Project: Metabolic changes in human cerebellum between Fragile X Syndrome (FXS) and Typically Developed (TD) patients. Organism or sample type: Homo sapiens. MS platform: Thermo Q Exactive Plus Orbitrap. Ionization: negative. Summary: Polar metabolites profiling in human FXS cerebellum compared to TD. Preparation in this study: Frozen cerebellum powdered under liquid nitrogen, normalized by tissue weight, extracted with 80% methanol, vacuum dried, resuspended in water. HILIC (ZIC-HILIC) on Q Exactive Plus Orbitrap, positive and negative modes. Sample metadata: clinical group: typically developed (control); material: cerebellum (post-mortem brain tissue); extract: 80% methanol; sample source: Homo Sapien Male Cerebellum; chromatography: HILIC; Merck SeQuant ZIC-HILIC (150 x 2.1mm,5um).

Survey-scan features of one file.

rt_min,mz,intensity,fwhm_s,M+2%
10.77,117.928,4.5e5,7,-
10.77,78.958,2.8e5,4,-
10.81,115.075,5.5e5,6,-
10.86,90.932,3.1e5,32,-
10.89,117.928,5.2e5,23,-
10.89,134.894,2.7e5,13,-
10.94,275.089,1.1e6,10,2
10.94,143.107,3.8e5,19,-
10.94,121.028,2.6e5,51,-
10.96,94.979,5.4e5,9,-
10.98,261.073,7.5e5,12,2
11.06,96.959,2.0e6,7,-
11.06,196.885,4.6e5,7,-
11.06,247.057,2.8e5,11,1
11.08,138.970,8.4e5,10,-
11.08,94.979,7.0e5,25,-
11.08,216.853,6.6e5,15,-
11.13,89.023,8.8e5,36,-
11.16,96.968,7.4e5,6,-
11.16,166.053,4.0e5,6,-
11.18,134.894,3.0e5,9,-
11.20,115.075,5.9e5,12,-
11.23,117.928,5.6e5,15,-
11.23,166.054,5.0e5,12,-
11.25,107.035,4.0e5,9,-
11.30,106.040,9.4e5,10,-
11.30,109.040,3.4e5,15,-
11.30,134.894,2.8e5,7,-
11.38,106.040,9.8e5,4,-
11.38,134.894,2.8e5,6,-
11.47,116.927,4.6e6,124,-
11.47,166.053,4.4e5,10,-
11.47,143.107,3.5e5,13,-
11.50,106.040,1.4e6,6,1
11.50,107.035,5.8e5,6,-
11.52,117.928,5.5e5,9,-
11.59,115.075,5.9e5,13,-
11.62,117.927,5.3e5,4,-
11.64,90.932,3.8e5,50,-
11.69,107.035,5.3e5,10,-
11.71,115.075,5.9e5,13,-
11.79,106.040,1.1e6,12,-
11.84,117.928,5.2e5,19,-
11.86,96.968,4.6e5,57,-
11.91,115.075,6.0e5,6,-
11.91,107.035,2.8e5,6,-
11.93,89.023,6.9e5,12,-
11.93,94.979,5.1e5,6,-
12.01,115.075,5.8e5,6,-
12.03,143.107,3.6e5,7,-
12.05,106.040,1.3e6,22,-
12.05,89.023,6.7e5,17,-
12.05,145.051,3.4e5,10,-
12.17,90.932,3.5e5,74,-
12.20,117.928,4.9e5,38,-
12.20,166.054,4.9e5,12,-
12.39,115.075,5.6e5,9,-
12.42,109.040,3.4e5,10,-
12.46,106.040,1.4e6,13,-
12.46,89.023,7.4e5,51,-
12.46,115.075,6.4e5,17,-
12.46,107.035,5.8e5,9,-
12.46,166.053,4.7e5,23,-
12.46,132.056,4.1e5,6,-
12.49,145.097,4.0e6,14,-
12.49,146.965,5.3e5,26,-
12.49,143.107,3.7e5,6,-
12.49,121.028,2.7e5,36,-
12.51,100.932,2.8e5,16,-
12.56,94.979,5.4e5,35,-
12.59,143.107,3.8e5,6,-
12.59,107.035,3.4e5,7,-
12.71,143.107,4.0e5,9,-
12.75,115.075,5.7e5,9,-
12.83,320.063,9.1e5,10,3
12.83,117.928,4.9e5,20,-
12.83,96.968,3.4e5,99,-
12.85,107.035,4.0e5,6,-
12.95,143.107,4.0e5,6,-
12.97,131.082,1.1e6,12,-
12.97,195.086,4.7e5,25,-
12.97,107.035,4.0e5,16,-
13.00,173.104,8.9e6,17,-
13.00,369.198,4.1e5,13,-
13.14,89.023,7.0e5,46,-
13.24,166.053,4.4e5,10,-
13.24,90.932,3.5e5,10,-
13.26,117.927,4.9e5,10,-
13.31,106.040,1.6e6,7,-
13.31,107.035,7.3e5,6,-
13.31,109.040,4.3e5,10,-
13.31,145.051,3.8e5,6,-
13.33,143.107,4.1e5,13,-
13.41,166.053,5.1e5,13,-
13.48,143.107,3.9e5,7,-
13.55,166.053,5.1e5,7,-
13.60,143.107,3.8e5,7,-
13.62,109.040,3.5e5,13,-
13.75,117.927,4.8e5,9,-
13.82,166.053,5.2e5,20,-
